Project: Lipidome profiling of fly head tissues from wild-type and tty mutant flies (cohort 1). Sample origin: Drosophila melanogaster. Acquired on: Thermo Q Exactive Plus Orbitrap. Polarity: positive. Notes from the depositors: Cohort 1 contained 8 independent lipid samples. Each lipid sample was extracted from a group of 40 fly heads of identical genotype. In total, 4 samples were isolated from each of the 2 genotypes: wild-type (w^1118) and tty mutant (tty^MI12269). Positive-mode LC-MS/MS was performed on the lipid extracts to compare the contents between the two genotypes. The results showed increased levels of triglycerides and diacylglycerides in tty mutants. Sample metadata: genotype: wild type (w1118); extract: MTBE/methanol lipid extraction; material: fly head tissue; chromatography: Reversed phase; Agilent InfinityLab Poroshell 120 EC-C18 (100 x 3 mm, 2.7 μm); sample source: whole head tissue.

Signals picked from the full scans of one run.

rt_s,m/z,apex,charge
917,780.707,4.2e6,1
917,760.645,2.0e6,1
917,715.584,1.2e6,1
919,764.676,9.8e5,-
919,698.630,1.2e7,1
920,794.723,5.5e6,1
920,748.644,2.8e6,1
921,736.645,6.4e7,1
921,806.723,2.7e6,1
921,739.654,1.2e6,-
921,822.745,6.2e5,-
922,741.600,9.0e5,1
922,774.660,8.9e5,1
922,724.645,1.9e7,1
922,820.739,3.3e6,1
923,832.739,8.7e5,1
924,762.660,2.4e7,1
924,740.676,1.5e6,-
925,717.600,1.2e6,-
925,846.754,1.1e6,1
925,741.680,1.1e6,1
927,712.645,1.2e8,1
927,750.660,1.3e7,1
927,796.739,1.1e7,1
927,788.676,8.0e6,1
927,782.723,7.8e6,1
927,467.410,2.6e6,1
927,766.692,1.4e6,1
927,718.603,6.0e5,1
929,739.664,7.6e7,-
929,808.739,7.8e6,1
929,743.616,1.5e6,1
929,565.911,6.7e5,-
930,776.676,6.2e6,-
930,778.681,7.6e5,1
931,493.425,1.2e6,1
931,738.661,1.5e8,-
931,822.754,1.1e7,1
931,777.679,3.8e6,-
931,741.668,3.7e6,1
931,814.692,2.0e6,1
933,767.685,2.7e6,-
933,793.712,6.9e5,-
933,726.661,1.7e7,1
935,764.676,1.1e8,1
935,812.655,1.4e7,1
935,848.770,7.4e6,1
935,834.754,5.0e6,1
935,882.733,6.1e5,1
936,754.682,3.6e6,1
936,802.691,2.2e6,-
936,769.631,1.1e6,1
936,796.632,1.1e6,-
937,790.692,7.0e7,1
937,752.676,2.7e7,1
937,860.770,2.5e6,1
937,795.628,1.7e6,-
937,803.695,1.3e6,-
937,795.647,8.3e5,1
938,778.692,2.2e7,-
938,874.786,3.3e6,1
938,793.702,1.7e6,1
939,781.699,6.1e5,-
940,816.707,2.1e7,1
940,779.695,1.2e7,-
940,745.632,8.9e5,-
940,900.801,8.9e5,1
941,810.754,5.8e6,1
942,740.676,8.4e7,1
942,824.770,7.9e6,1
942,495.441,1.9e6,1
942,795.727,8.4e5,-
942,842.723,4.2e6,1
945,766.692,1.6e8,1
945,804.707,1.0e7,1
945,771.647,1.4e6,1
945,593.943,6.2e5,-
945,836.770,9.1e6,1
946,521.457,1.5e6,1
946,850.786,1.3e7,1
946,755.696,4.9e6,-
947,798.666,7.4e5,1
948,792.708,1.8e8,1
948,862.786,8.3e6,1
948,868.739,8.0e5,1
948,876.801,1.2e7,1
948,754.692,9.8e6,-
948,795.716,5.2e6,-
948,756.699,1.4e6,1
948,547.472,8.3e5,-
949,797.663,1.5e6,-
950,830.723,2.9e6,1
950,818.723,1.2e8,1
950,780.708,3.1e7,1
950,888.801,4.5e6,-
950,796.720,7.4e5,-
950,822.735,6.3e5,-
951,902.817,6.2e6,1
952,783.716,8.9e5,1
953,889.805,2.7e6,-
953,915.820,1.0e6,-
954,844.738,5.0e7,1
954,823.678,1.0e6,1
955,928.833,1.9e6,1
955,809.731,1.1e6,-
956,847.748,1.7e6,-
956,914.817,1.5e6,-
956,806.723,3.3e7,1
957,768.708,3.4e7,1
957,832.738,1.4e7,1
957,870.754,8.5e6,1
957,852.802,3.4e6,1
957,838.786,2.7e6,1
958,794.723,2.1e8,1
958,864.801,1.3e7,1
958,880.718,2.0e6,1
958,799.678,1.9e6,1
960,523.472,6.5e5,-
961,878.817,1.8e7,1
961,849.773,1.2e6,-
961,463.346,7.9e5,-
962,896.771,8.4e5,1
963,820.739,2.3e8,1
963,823.747,7.8e6,1
963,891.820,6.9e6,-
963,550.491,6.6e5,-
964,904.832,1.7e7,-
964,907.842,8.2e5,-
964,575.503,6.6e5,-
965,890.817,1.2e7,-
965,905.836,1.0e7,-
965,782.724,4.0e6,1
965,825.693,1.5e6,-
968,846.754,1.4e8,1
968,808.739,3.8e7,1
968,930.848,7.8e6,1
968,858.754,3.0e6,1
968,462.343,2.7e6,-
968,850.766,8.6e5,-
968,916.833,5.4e6,1
968,826.697,7.9e5,-
969,957.867,1.2e6,-
971,956.864,1.7e6,-
971,942.848,1.3e6,1
971,851.709,1.0e6,1
972,872.770,4.1e7,1
972,834.754,3.6e7,1
972,367.336,6.7e5,1
972,875.779,1.7e6,1
973,898.786,3.5e6,1
973,866.818,1.0e6,1
973,379.336,1.0e6,1
974,860.770,1.2e7,1
974,881.836,8.9e5,1
974,797.743,6.7e6,1
975,829.798,5.5e6,1
977,827.710,1.7e6,1
977,822.755,2.0e8,1
977,906.848,1.9e7,1
977,892.832,1.3e7,1
977,549.488,1.6e6,-
980,848.770,2.2e8,1
981,932.864,1.6e7,1
981,918.848,1.1e7,-
982,853.725,1.5e6,1
982,919.852,7.4e6,-
983,810.756,2.0e6,1
984,575.503,6.2e5,1
986,958.880,4.2e6,1
986,874.785,8.0e7,1
986,836.770,3.1e7,1
986,944.864,3.3e6,1
987,839.780,1.2e6,-
988,886.785,1.6e6,1
990,862.785,2.6e7,1
990,900.801,1.0e7,1
990,879.740,8.8e5,1
990,367.336,3.3e6,-
992,825.775,4.2e6,-
992,888.801,3.9e6,1
992,368.339,1.1e6,1
993,650.587,8.6e5,1
994,664.603,7.0e5,1
995,850.786,1.4e8,1
995,934.880,1.0e7,1
995,920.864,8.2e6,1
995,826.778,1.2e6,-
995,577.519,1.3e6,-
996,855.741,1.5e6,1
998,377.320,7.9e5,-
999,876.801,1.4e8,1
999,960.895,7.6e6,-
999,946.880,6.5e6,1
999,962.902,1.9e6,1
1001,961.899,5.3e6,-
1001,676.603,1.2e6,1
1001,839.790,8.8e5,1
1002,882.759,9.2e5,-
1002,948.890,1.5e6,-
1003,881.756,1.5e6,-
